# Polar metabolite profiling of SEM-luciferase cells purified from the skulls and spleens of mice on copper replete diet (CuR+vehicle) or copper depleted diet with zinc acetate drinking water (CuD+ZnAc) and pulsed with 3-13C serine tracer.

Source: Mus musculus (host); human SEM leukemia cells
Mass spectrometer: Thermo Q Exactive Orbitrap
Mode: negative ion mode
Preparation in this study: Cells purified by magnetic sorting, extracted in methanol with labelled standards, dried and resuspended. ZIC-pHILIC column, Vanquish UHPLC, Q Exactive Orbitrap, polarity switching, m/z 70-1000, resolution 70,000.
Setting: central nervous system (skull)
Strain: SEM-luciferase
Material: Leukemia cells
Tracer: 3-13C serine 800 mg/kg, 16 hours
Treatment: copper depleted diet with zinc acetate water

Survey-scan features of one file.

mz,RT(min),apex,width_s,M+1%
340.061,9.29,1.2e6,16,-
186.953,9.29,1.2e6,17,-
191.011,9.29,1.2e6,14,-
147.024,9.29,1.0e6,9,-
111.020,9.29,1.0e6,22,-
280.023,9.29,9.2e5,13,-
764.091,9.29,8.6e5,9,-
208.047,9.29,7.2e5,21,-
275.014,9.29,6.2e5,26,-
345.012,9.29,6.0e5,14,-
100.988,9.29,5.7e5,33,-
333.019,9.29,3.3e5,11,-
192.991,9.29,2.7e5,11,-
374.087,9.31,1.4e6,31,-
801.120,9.31,7.2e5,9,-
449.990,9.31,7.2e5,11,-
418.045,9.31,5.7e5,22,-
335.044,9.31,3.8e5,18,-
212.003,9.31,2.5e5,7,-
279.940,9.33,2.5e6,17,-
547.094,9.33,1.1e6,14,-
164.057,9.33,1.0e6,23,-
207.051,9.33,8.0e5,32,-
437.008,9.33,4.7e5,7,-
377.017,9.33,4.2e5,25,-
209.057,9.33,3.1e5,5,-
291.009,9.33,3.0e5,13,-
853.058,9.35,3.6e6,10,34
533.067,9.35,2.9e6,13,24
119.035,9.35,2.4e6,29,-
443.015,9.35,2.2e6,11,-
448.006,9.35,1.6e6,14,21
190.036,9.35,1.4e6,31,-
312.938,9.35,1.1e6,11,-
210.029,9.35,8.7e5,15,-
232.498,9.35,5.9e5,21,-
147.038,9.35,5.4e5,16,-
319.049,9.35,5.2e5,16,-
103.040,9.35,4.7e5,9,-
423.079,9.35,4.2e5,29,-
